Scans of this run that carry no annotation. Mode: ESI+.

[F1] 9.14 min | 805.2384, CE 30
(89.060, 17), (122.137, 6), (184.073, 100), (185.076, 10), (249.734, 7), (254.291, 8), (271.017, 8), (506.000, 7), (700.248, 7)

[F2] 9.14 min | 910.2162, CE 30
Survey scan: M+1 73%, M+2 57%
(73.047, 88), (91.058, 100), (149.045, 38), (167.055, 56), (239.094, 30), (285.009, 44), (299.060, 30), (355.069, 82), (359.028, 52), (418.995, 43)

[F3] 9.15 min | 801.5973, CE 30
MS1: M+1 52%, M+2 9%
(59.074, 5), (86.097, 4), (161.900, 3), (184.073, 100), (211.817, 3), (222.089, 8), (239.795, 3), (440.516, 3), (441.527, 3), (699.424, 4)

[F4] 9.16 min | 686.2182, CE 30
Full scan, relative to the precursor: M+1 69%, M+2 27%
(73.047, 71), (91.058, 71), (223.063, 43), (285.009, 56), (299.061, 49), (355.070, 100), (357.065, 29), (386.339, 25), (421.927, 28), (452.922, 27)

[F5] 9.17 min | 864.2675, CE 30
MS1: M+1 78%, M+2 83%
(73.047, 57), (89.060, 45), (91.058, 60), (133.086, 50), (285.009, 74), (355.069, 90), (359.027, 100), (468.475, 41), (795.676, 42), (823.447, 50)

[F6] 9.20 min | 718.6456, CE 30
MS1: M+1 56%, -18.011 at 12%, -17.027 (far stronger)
(89.060, 74), (131.085, 35), (221.883, 25), (384.326, 100), (401.353, 49), (455.957, 33), (494.465, 28), (578.511, 29), (584.644, 27), (610.738, 26)

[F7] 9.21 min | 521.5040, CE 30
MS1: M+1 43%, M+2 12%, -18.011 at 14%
(51.058, 11), (69.045, 83), (130.131, 10), (211.190, 14), (211.198, 22), (211.210, 80), (410.207, 10), (431.908, 11), (505.336, 10), (521.504, 100)

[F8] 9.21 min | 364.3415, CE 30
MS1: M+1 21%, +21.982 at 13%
(54.061, 45), (89.060, 100), (124.901, 41), (151.096, 63), (165.044, 40), (182.165, 46), (182.910, 43), (272.703, 40), (289.269, 44), (308.227, 42)

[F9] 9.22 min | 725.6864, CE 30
(100.112, 39), (128.146, 25), (283.734, 27), (364.357, 38), (381.383, 100), (384.324, 48), (471.990, 27), (600.800, 33), (645.626, 43), (699.204, 31)

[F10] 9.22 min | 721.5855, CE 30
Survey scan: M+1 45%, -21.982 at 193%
(67.972, 19), (91.058, 32), (118.025, 20), (247.921, 22), (282.232, 21), (347.890, 22), (528.399, 23), (543.138, 19), (699.877, 30), (721.580, 100)

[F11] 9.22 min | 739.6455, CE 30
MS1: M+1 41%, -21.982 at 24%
(56.320, 10), (58.733, 12), (59.061, 41), (83.061, 100), (97.098, 10), (124.725, 10), (214.316, 21), (214.326, 22), (219.346, 11), (302.561, 39)

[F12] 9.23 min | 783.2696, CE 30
(60.019, 8), (61.991, 7), (83.061, 100), (130.156, 6), (193.858, 8), (383.778, 8), (384.325, 18), (435.093, 8), (668.112, 7), (699.705, 10)

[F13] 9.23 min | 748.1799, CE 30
(73.047, 100), (79.019, 53), (89.060, 53), (91.058, 84), (263.235, 60), (270.073, 54), (281.108, 56), (359.093, 61), (361.303, 53), (385.329, 71)

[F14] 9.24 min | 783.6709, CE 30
(70.032, 5), (79.871, 6), (83.061, 100), (143.870, 5), (256.035, 6), (323.862, 5), (324.844, 5), (384.325, 11)

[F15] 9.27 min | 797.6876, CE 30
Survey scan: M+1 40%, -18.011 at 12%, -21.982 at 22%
(97.076, 100), (238.112, 5), (381.402, 5), (386.289, 5), (392.250, 4), (699.404, 4), (772.673, 4)

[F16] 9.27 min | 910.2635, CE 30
(73.047, 90), (91.058, 89), (149.045, 35), (167.055, 64), (239.094, 38), (285.009, 80), (299.061, 71), (355.069, 100), (359.028, 87), (418.994, 25)

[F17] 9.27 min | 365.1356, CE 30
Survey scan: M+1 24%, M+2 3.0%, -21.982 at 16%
(55.893, 6), (61.065, 7), (88.965, 7), (121.859, 9), (156.870, 8), (161.879, 6), (167.897, 7), (185.033, 7), (325.120, 7), (365.135, 100)

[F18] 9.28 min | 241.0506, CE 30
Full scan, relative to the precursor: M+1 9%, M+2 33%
(58.066, 19), (58.922, 16), (123.117, 17), (159.979, 16), (162.993, 30), (177.008, 100), (177.857, 15), (177.961, 16), (236.225, 16), (241.050, 86)

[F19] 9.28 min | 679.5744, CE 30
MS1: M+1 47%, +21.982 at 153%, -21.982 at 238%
(100.112, 10), (103.026, 3), (109.861, 2), (161.845, 3), (210.832, 4), (210.841, 33), (381.384, 4), (397.378, 9), (508.726, 3), (679.573, 100)

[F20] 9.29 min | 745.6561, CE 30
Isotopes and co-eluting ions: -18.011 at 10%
(73.047, 32), (91.058, 36), (213.961, 38), (225.042, 22), (285.010, 22), (299.061, 26), (355.070, 40), (360.029, 20), (384.325, 100), (401.352, 31)

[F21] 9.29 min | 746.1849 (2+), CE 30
(133.086, 39), (223.063, 20), (285.008, 20), (299.061, 25), (355.069, 49), (357.067, 15), (359.027, 20), (384.325, 100), (385.327, 16), (401.352, 69)

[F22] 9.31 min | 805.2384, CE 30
(86.097, 6), (89.060, 3), (125.000, 2), (184.073, 100), (185.077, 12), (488.878, 2), (699.124, 3)

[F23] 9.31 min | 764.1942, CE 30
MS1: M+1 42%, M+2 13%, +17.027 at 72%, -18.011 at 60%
(73.047, 38), (83.061, 50), (85.946, 19), (129.878, 19), (212.190, 45), (212.203, 100), (287.007, 19), (301.059, 22), (359.027, 19), (603.803, 19)

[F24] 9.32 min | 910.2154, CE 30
(73.047, 98), (91.058, 92), (149.044, 50), (167.055, 73), (223.063, 28), (239.095, 28), (285.009, 79), (299.061, 96), (355.069, 100), (359.027, 98)

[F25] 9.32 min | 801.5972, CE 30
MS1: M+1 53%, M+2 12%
(58.066, 3), (59.074, 5), (86.097, 6), (125.000, 2), (184.073, 100), (222.089, 10), (282.109, 2)

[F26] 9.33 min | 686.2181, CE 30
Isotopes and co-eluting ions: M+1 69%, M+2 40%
(73.047, 99), (74.077, 28), (91.058, 79), (156.086, 30), (223.063, 52), (285.009, 82), (299.061, 68), (355.069, 100), (359.025, 36), (376.195, 33)

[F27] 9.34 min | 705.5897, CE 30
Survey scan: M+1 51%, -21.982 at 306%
(84.116, 15), (105.969, 14), (184.073, 72), (202.145, 16), (213.877, 63), (365.006, 17), (384.868, 17), (628.657, 17), (695.842, 17), (705.582, 100)

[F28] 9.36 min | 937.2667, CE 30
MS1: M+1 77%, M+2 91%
(91.648, 43), (210.299, 42), (214.314, 62), (214.323, 92), (302.546, 100), (302.570, 98), (494.042, 56), (781.064, 46), (851.377, 46)

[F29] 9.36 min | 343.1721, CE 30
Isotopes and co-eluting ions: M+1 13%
(72.027, 12), (105.034, 48), (163.075, 100), (211.093, 20), (213.109, 16), (241.067, 27), (252.951, 14), (283.114, 39), (301.125, 33), (343.172, 70)

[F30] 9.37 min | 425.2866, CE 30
(89.060, 29), (111.847, 16), (143.987, 17), (211.023, 18), (211.037, 100), (211.054, 46), (212.087, 16), (365.191, 44), (390.019, 16), (425.286, 87)

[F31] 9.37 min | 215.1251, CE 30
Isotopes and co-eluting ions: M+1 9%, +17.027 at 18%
(55.892, 5), (63.980, 6), (63.982, 5), (92.032, 6), (99.042, 11), (109.101, 6), (126.129, 5), (215.125, 100)

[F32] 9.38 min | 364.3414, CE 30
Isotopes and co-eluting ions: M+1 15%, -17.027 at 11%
(89.060, 100), (151.096, 96), (196.868, 34), (206.912, 40), (248.809, 34)

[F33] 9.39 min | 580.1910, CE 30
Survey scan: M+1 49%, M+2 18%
(158.853, 9), (210.143, 12), (210.154, 20), (210.169, 100), (210.184, 17), (223.064, 18), (299.061, 35), (345.748, 8)

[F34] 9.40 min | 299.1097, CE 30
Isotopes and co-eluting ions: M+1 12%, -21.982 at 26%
(51.948, 29), (75.960, 27), (111.092, 37), (126.059, 26), (127.151, 26), (148.057, 27), (161.809, 27), (255.924, 29), (279.090, 31), (299.110, 100)

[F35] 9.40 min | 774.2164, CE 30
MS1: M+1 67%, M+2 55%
(74.097, 100), (100.984, 18), (154.984, 18), (265.833, 18), (335.883, 19), (450.760, 18), (468.030, 21), (478.943, 18), (546.590, 19), (701.553, 33)

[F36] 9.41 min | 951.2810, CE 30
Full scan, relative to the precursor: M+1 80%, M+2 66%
(115.010, 49), (161.907, 50), (287.939, 63), (305.188, 58), (601.422, 58), (701.602, 100)

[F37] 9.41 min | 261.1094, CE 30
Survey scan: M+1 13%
(71.965, 2), (164.938, 2), (187.096, 2), (261.109, 100)

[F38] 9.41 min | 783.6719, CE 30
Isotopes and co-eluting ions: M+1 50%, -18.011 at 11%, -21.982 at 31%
(83.061, 100), (184.073, 10), (276.253, 5), (299.914, 5), (384.325, 13)

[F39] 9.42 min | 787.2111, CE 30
(76.111, 66), (137.057, 80), (170.034, 91), (224.095, 66), (250.218, 77), (256.034, 64), (353.891, 75), (354.141, 63), (698.750, 100), (709.531, 86)

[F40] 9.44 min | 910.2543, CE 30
(73.047, 82), (91.058, 84), (149.045, 33), (167.055, 44), (210.949, 45), (223.063, 26), (285.009, 68), (299.061, 81), (355.069, 99), (359.027, 100)

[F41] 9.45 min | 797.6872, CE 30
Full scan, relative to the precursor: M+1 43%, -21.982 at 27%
(64.078, 4), (89.060, 4), (97.076, 100), (107.025, 4), (141.114, 4), (254.770, 4), (295.238, 4), (367.444, 4), (495.020, 4), (621.977, 5)

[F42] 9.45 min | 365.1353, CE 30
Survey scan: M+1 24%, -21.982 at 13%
(55.028, 8), (149.144, 9), (180.794, 9), (209.756, 9), (354.200, 7), (365.135, 100)

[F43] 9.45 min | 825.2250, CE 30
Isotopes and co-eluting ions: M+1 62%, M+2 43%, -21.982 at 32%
(83.061, 100), (112.858, 9), (198.793, 10), (221.865, 9), (241.737, 9), (264.885, 10), (422.762, 9), (534.845, 9), (747.730, 10), (813.345, 12)

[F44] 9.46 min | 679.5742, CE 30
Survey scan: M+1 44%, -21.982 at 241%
(100.112, 12), (190.824, 3), (210.841, 39), (232.931, 4), (381.382, 9), (397.379, 7), (561.261, 4), (597.923, 4), (598.208, 4), (679.573, 100)

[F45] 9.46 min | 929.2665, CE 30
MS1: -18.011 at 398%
(73.047, 84), (88.911, 59), (91.058, 100), (167.914, 51), (285.010, 70), (287.006, 60), (333.084, 60), (361.024, 75), (366.323, 58), (701.956, 80)

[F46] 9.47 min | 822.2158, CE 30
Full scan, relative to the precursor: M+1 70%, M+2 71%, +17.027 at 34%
(73.047, 83), (91.058, 98), (167.055, 44), (184.073, 44), (285.010, 94), (299.061, 100), (355.069, 68), (359.028, 41), (700.386, 29), (808.140, 29)

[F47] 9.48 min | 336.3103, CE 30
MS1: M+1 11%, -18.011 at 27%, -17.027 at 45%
(50.044, 13), (60.007, 16), (89.060, 49), (117.063, 15), (151.096, 39), (211.981, 35), (211.996, 100), (229.819, 17), (267.937, 18)

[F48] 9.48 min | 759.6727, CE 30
(73.047, 43), (91.058, 48), (167.055, 9), (223.063, 71), (225.042, 27), (281.050, 14), (285.009, 64), (299.061, 87), (355.069, 100), (359.028, 39)

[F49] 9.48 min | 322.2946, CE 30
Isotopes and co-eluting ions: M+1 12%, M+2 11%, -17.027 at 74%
(59.016, 18), (89.060, 58), (151.096, 28), (205.192, 18), (212.177, 36), (212.192, 100), (212.205, 19), (281.051, 30), (299.061, 91)

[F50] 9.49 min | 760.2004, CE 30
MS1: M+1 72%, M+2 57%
(73.047, 68), (91.058, 30), (223.063, 67), (225.042, 26), (281.051, 19), (285.009, 63), (299.061, 78), (341.017, 8), (355.069, 100), (359.028, 34)

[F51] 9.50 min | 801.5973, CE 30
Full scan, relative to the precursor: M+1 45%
(58.066, 6), (59.061, 4), (59.074, 5), (60.081, 4), (86.097, 4), (181.889, 3), (184.073, 100), (222.089, 6), (595.958, 4), (699.456, 5)

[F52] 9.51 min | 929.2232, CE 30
(73.047, 44), (91.058, 45), (210.885, 18), (210.897, 100), (285.009, 28), (355.069, 19), (356.069, 23), (357.066, 43), (358.066, 28), (361.025, 20)

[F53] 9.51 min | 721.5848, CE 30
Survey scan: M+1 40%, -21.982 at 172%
(56.995, 25), (64.080, 30), (94.103, 26), (145.944, 24), (359.129, 27), (721.584, 100)

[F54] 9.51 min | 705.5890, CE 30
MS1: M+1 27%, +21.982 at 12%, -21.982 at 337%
(100.129, 18), (161.894, 18), (184.073, 29), (197.224, 17), (213.750, 82), (337.688, 18), (349.702, 18), (536.763, 22), (678.934, 20), (705.584, 100)

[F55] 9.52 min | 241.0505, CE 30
(161.867, 16), (162.993, 20), (177.008, 100), (241.050, 96)

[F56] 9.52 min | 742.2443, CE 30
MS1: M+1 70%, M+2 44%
(73.047, 15), (91.058, 22), (223.063, 12), (225.042, 100), (227.021, 18), (263.094, 13), (285.009, 13), (299.061, 48), (355.070, 33), (359.027, 38)

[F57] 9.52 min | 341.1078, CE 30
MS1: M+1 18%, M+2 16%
(60.986, 7), (90.977, 8), (151.041, 8), (195.880, 8), (210.125, 8), (218.062, 9), (281.051, 11), (299.061, 100)

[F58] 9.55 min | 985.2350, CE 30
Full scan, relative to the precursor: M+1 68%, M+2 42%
(73.047, 100), (91.058, 90), (167.055, 80), (225.042, 46), (285.009, 64), (299.061, 50), (355.068, 42), (418.994, 46), (702.219, 40), (924.783, 38)

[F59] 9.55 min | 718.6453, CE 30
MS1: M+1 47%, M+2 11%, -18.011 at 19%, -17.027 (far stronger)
(89.057, 31), (133.086, 51), (209.763, 25), (278.223, 32), (318.687, 32), (384.325, 100), (401.351, 31)

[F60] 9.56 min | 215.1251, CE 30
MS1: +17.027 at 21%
(64.017, 6), (68.004, 6), (98.112, 7), (99.042, 13), (103.881, 6), (139.902, 7), (143.839, 6), (155.081, 7), (201.923, 7), (215.125, 100)

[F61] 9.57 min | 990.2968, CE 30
(79.882, 6), (83.061, 100), (180.166, 6), (204.769, 7), (233.742, 6), (234.188, 5), (289.834, 6), (430.685, 8), (498.102, 6), (546.906, 6)

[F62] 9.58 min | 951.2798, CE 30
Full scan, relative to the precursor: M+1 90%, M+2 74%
(70.097, 80), (89.872, 91), (149.141, 74), (318.041, 84), (691.044, 100)

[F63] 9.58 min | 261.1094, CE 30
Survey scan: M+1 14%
(62.982, 3), (119.119, 3), (126.122, 2), (142.873, 2), (152.866, 3), (173.920, 3), (203.109, 2), (211.982, 10), (211.995, 11), (261.109, 100)

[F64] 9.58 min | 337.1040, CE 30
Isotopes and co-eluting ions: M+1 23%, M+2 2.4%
(62.965, 6), (73.006, 6), (337.104, 100)

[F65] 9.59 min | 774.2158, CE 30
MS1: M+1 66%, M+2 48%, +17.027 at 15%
(74.097, 78), (104.901, 24), (184.073, 100), (299.061, 37), (384.324, 24), (390.225, 24), (460.534, 24), (462.478, 26), (601.419, 25), (601.473, 29)

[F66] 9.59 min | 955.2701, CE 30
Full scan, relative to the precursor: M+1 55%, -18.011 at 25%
(91.000, 92), (173.818, 92), (676.337, 100), (940.287, 98)

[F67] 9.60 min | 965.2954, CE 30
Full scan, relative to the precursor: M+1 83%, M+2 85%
(71.915, 67), (139.930, 61), (175.868, 62), (190.069, 66), (209.831, 64), (283.077, 67), (286.928, 72), (565.157, 69), (626.032, 63), (701.964, 100)

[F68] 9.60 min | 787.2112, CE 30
(87.961, 69), (130.159, 89), (419.745, 79), (427.804, 71), (442.928, 69), (607.308, 70), (629.512, 73), (629.779, 100), (678.418, 85), (759.423, 74)

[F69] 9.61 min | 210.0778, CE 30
(50.919, 14), (112.883, 21), (157.011, 18), (168.076, 100), (193.133, 29)

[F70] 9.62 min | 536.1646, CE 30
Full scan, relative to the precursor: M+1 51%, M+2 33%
(73.047, 15), (91.058, 12), (149.045, 31), (167.055, 34), (239.094, 10), (281.050, 21), (299.061, 100), (344.976, 17), (359.027, 12), (415.036, 11)

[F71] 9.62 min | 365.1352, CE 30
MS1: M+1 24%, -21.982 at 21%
(86.957, 10), (176.135, 8), (278.924, 9), (346.319, 10), (351.742, 11), (365.135, 100)

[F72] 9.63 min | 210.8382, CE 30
(110.009, 26), (128.019, 100), (140.850, 22), (147.050, 46), (149.059, 47), (150.121, 19), (152.859, 21), (155.806, 22), (161.890, 25)

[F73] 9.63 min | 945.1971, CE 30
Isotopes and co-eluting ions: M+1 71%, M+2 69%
(130.969, 67), (136.884, 67), (202.084, 74), (241.295, 79), (388.687, 82), (696.091, 77), (701.646, 100)

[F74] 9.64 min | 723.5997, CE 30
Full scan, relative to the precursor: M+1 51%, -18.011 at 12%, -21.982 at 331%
(160.943, 2), (171.038, 2), (235.187, 2), (403.771, 2), (477.923, 2), (672.614, 2), (701.704, 4), (701.765, 2), (717.614, 2), (723.599, 100)

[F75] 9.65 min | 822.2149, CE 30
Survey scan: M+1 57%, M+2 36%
(73.047, 78), (91.058, 100), (149.045, 22), (223.063, 40), (225.042, 32), (285.009, 73), (299.061, 55), (355.069, 70), (359.028, 27), (700.300, 27)

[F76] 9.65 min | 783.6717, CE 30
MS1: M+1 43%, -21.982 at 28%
(83.061, 100), (181.980, 6), (184.073, 13), (204.004, 5), (233.086, 6), (384.325, 14), (700.336, 8)

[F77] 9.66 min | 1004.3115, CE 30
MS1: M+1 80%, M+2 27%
(73.032, 9), (80.026, 10), (97.076, 100), (206.839, 9), (334.060, 10), (354.864, 10), (445.154, 11)

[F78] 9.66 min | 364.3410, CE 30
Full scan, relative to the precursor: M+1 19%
(74.048, 17), (89.060, 55), (139.105, 17), (151.096, 50), (164.891, 16), (211.994, 50), (212.007, 100), (221.281, 20), (279.304, 18), (349.139, 18)

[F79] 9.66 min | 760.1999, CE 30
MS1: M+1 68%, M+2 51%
(73.047, 64), (91.058, 37), (210.114, 13), (223.063, 75), (225.042, 30), (281.050, 20), (285.009, 72), (299.061, 83), (355.069, 100), (359.027, 26)

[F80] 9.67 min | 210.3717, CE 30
(85.935, 19), (139.123, 19), (168.076, 100), (193.133, 28)

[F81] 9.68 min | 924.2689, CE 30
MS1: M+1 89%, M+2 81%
(73.047, 68), (91.058, 27), (149.045, 21), (223.063, 20), (281.050, 13), (285.009, 61), (299.061, 44), (341.017, 21), (355.069, 100), (359.027, 70)

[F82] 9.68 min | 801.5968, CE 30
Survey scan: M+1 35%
(58.066, 3), (59.074, 4), (86.097, 9), (125.000, 2), (184.073, 100), (211.046, 2), (211.056, 11), (222.088, 6), (354.131, 2)

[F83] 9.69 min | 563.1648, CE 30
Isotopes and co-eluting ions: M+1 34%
(69.045, 86), (91.058, 44), (143.063, 44), (149.045, 66), (167.055, 95), (299.061, 100), (359.026, 45), (413.442, 47), (525.484, 44), (526.128, 45)

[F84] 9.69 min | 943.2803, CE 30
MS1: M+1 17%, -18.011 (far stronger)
(150.011, 53), (274.020, 55), (366.415, 53), (440.865, 55), (489.913, 51), (514.827, 59), (586.843, 53), (598.053, 53), (699.515, 100), (700.426, 52)

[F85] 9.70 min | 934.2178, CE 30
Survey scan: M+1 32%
(98.945, 41), (127.120, 50), (134.023, 47), (218.770, 48), (473.735, 46), (526.791, 46), (613.407, 61), (701.556, 100), (801.754, 51), (934.220, 82)

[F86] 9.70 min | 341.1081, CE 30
(72.088, 4), (90.977, 5), (93.090, 4), (118.035, 3), (281.051, 12), (299.061, 100)

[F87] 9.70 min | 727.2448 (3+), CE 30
(181.202, 12), (184.073, 100), (302.564, 38), (600.672, 12), (886.166, 11), (985.437, 11), (1003.539, 11), (1836.039, 11), (2053.813, 13), (2054.251, 11)

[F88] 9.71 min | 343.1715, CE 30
(74.880, 15), (105.034, 26), (157.057, 14), (163.075, 100), (211.093, 14), (227.053, 14), (283.115, 22), (301.057, 60), (301.125, 26), (343.172, 45)

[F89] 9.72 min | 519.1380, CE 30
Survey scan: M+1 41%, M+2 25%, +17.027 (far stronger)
(73.047, 23), (91.058, 25), (149.045, 32), (167.055, 44), (225.043, 6), (239.095, 10), (281.051, 19), (299.061, 100), (344.976, 23), (359.027, 7)

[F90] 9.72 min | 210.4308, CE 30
(97.110, 22), (146.030, 33), (161.899, 27), (168.077, 100), (193.133, 28)

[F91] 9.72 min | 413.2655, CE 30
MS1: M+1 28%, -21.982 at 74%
(108.939, 70), (158.145, 80), (161.910, 72), (206.056, 71), (212.231, 68), (302.235, 75), (306.345, 100)

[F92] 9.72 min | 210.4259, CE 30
(69.938, 23), (119.146, 18), (129.000, 19), (151.963, 19), (168.076, 100), (189.839, 19), (193.134, 26)

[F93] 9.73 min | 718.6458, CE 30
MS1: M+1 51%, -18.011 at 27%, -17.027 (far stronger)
(71.086, 25), (89.060, 60), (105.070, 33), (133.086, 50), (379.131, 34), (384.326, 100), (401.350, 32), (461.297, 27), (700.168, 37)

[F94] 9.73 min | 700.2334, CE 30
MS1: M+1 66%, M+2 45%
(73.047, 59), (91.058, 70), (149.045, 11), (167.055, 16), (223.063, 37), (225.042, 14), (285.009, 80), (299.061, 68), (355.069, 100), (359.027, 59)

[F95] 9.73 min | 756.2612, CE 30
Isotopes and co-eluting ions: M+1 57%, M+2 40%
(73.047, 34), (184.073, 50), (211.818, 100), (225.042, 84), (253.002, 15), (277.110, 30), (299.060, 34), (341.016, 20), (355.070, 28), (359.028, 30)

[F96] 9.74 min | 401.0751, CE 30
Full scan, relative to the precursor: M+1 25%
(73.047, 15), (211.248, 38), (211.263, 46), (229.093, 9), (315.390, 9), (316.905, 8), (321.746, 9), (341.017, 8), (342.997, 8), (359.028, 100)

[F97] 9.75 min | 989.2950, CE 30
(83.061, 100), (213.011, 5)

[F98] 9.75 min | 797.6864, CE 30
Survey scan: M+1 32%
(64.080, 6), (94.106, 6), (97.076, 100), (109.875, 6), (188.876, 6), (260.882, 6), (462.447, 6), (501.285, 8), (540.808, 6), (699.963, 8)

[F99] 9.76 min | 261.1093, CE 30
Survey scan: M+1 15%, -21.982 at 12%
(54.972, 4), (111.891, 5), (120.916, 5), (173.081, 5), (211.980, 22), (211.993, 18), (215.000, 5), (257.102, 4), (261.109, 100)

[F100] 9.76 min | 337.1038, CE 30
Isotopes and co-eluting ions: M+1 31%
(64.895, 9), (95.113, 9), (129.856, 9), (139.085, 8), (144.059, 8), (151.808, 8), (211.136, 100), (218.978, 8), (337.104, 99)

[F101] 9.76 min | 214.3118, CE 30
(147.918, 17), (191.023, 100)

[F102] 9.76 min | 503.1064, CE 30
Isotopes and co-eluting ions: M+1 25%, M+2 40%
(73.047, 28), (91.058, 34), (149.045, 43), (167.055, 77), (239.094, 15), (281.050, 16), (299.061, 100), (344.976, 36), (359.027, 11), (415.035, 7)

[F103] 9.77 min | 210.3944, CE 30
(76.948, 16), (77.974, 17), (88.913, 16), (123.870, 17), (147.954, 15), (159.868, 15), (168.077, 100), (178.029, 17), (193.133, 48), (202.872, 18)

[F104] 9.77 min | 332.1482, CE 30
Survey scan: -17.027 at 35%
(50.010, 6), (70.991, 6), (73.016, 6), (124.998, 7), (149.059, 100), (206.174, 8), (212.038, 15), (212.052, 42), (246.039, 7), (254.172, 7)

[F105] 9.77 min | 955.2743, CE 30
(78.976, 6), (210.211, 100), (247.265, 7), (288.686, 7), (394.435, 7), (407.427, 6), (636.158, 7), (683.019, 8), (874.758, 9), (886.048, 8)

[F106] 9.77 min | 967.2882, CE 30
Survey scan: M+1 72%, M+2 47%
(73.047, 99), (91.058, 83), (167.055, 35), (223.063, 47), (285.009, 96), (286.009, 48), (355.069, 55), (356.069, 42), (359.027, 100), (360.026, 33)

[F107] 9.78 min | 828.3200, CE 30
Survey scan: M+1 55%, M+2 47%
(69.071, 12), (73.047, 19), (91.058, 21), (109.101, 100), (285.009, 9), (355.069, 18), (359.027, 51), (384.935, 10), (700.606, 13), (820.505, 10)

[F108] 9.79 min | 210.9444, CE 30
(54.976, 16), (105.034, 27), (128.019, 100), (146.030, 25), (147.050, 41), (149.059, 69), (165.060, 19), (189.198, 18)

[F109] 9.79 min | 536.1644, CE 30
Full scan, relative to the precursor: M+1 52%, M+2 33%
(73.047, 18), (91.058, 13), (149.045, 33), (167.055, 33), (239.095, 11), (281.050, 25), (299.061, 100), (344.975, 19), (359.027, 10), (415.036, 10)

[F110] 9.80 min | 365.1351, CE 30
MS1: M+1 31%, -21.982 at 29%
(51.948, 11), (66.054, 11), (107.998, 12), (207.091, 12), (211.763, 100), (225.026, 13), (237.853, 12), (270.190, 12), (354.112, 11), (365.136, 71)

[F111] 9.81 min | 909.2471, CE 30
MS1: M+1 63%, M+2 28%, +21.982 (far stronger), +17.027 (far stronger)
(97.076, 100), (156.141, 71), (231.181, 62), (305.762, 61), (307.763, 70), (310.082, 62), (326.004, 68), (702.193, 79), (779.715, 81), (802.274, 68)

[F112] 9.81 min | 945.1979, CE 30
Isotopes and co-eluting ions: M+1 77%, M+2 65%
(118.022, 73), (120.891, 67), (243.297, 88), (244.924, 69), (293.076, 66), (606.586, 66), (680.044, 81), (699.620, 100), (769.704, 79), (856.102, 88)

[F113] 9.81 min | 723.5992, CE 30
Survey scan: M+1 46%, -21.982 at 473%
(65.013, 2), (77.028, 2), (148.182, 3), (210.043, 36), (210.056, 10), (326.281, 2), (444.478, 3), (494.051, 2), (588.545, 3), (723.599, 100)

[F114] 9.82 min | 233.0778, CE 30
(53.317, 18), (53.540, 25), (54.547, 20), (60.649, 20), (63.301, 17), (67.390, 19), (68.577, 19), (82.372, 20), (213.949, 98), (233.078, 100)

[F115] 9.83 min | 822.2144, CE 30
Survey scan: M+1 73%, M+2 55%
(73.047, 33), (91.058, 38), (167.055, 9), (210.259, 100), (223.063, 10), (225.042, 11), (285.009, 35), (299.062, 40), (355.069, 38), (359.029, 14)

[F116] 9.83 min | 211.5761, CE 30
(70.047, 34), (89.060, 100), (105.004, 43), (128.019, 92), (133.086, 35), (143.822, 31), (147.050, 45), (149.060, 71), (151.036, 38), (195.122, 64)

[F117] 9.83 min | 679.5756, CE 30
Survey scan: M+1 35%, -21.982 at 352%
(64.078, 9), (65.947, 8), (100.112, 23), (237.814, 9), (364.354, 10), (381.383, 22), (397.378, 22), (424.865, 9), (574.526, 10), (679.574, 100)

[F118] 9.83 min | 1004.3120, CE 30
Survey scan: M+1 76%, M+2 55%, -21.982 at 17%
(80.053, 3), (97.076, 100), (98.080, 6), (210.113, 46), (305.131, 2), (324.185, 3), (743.728, 3), (792.662, 3), (882.198, 3)

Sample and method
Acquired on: Thermo Q Exactive HF-X Orbitrap
This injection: method: reversed phase C30, polarity switching; run type: pooled QC; sec fraction: QC Pool; material: Blood (plasma); sample source: Plasma VLDL Fraction; chromatography: Reversed phase; Thermo Accucore C30 (150 x 2.1 mm, 2.6 µm)
Project: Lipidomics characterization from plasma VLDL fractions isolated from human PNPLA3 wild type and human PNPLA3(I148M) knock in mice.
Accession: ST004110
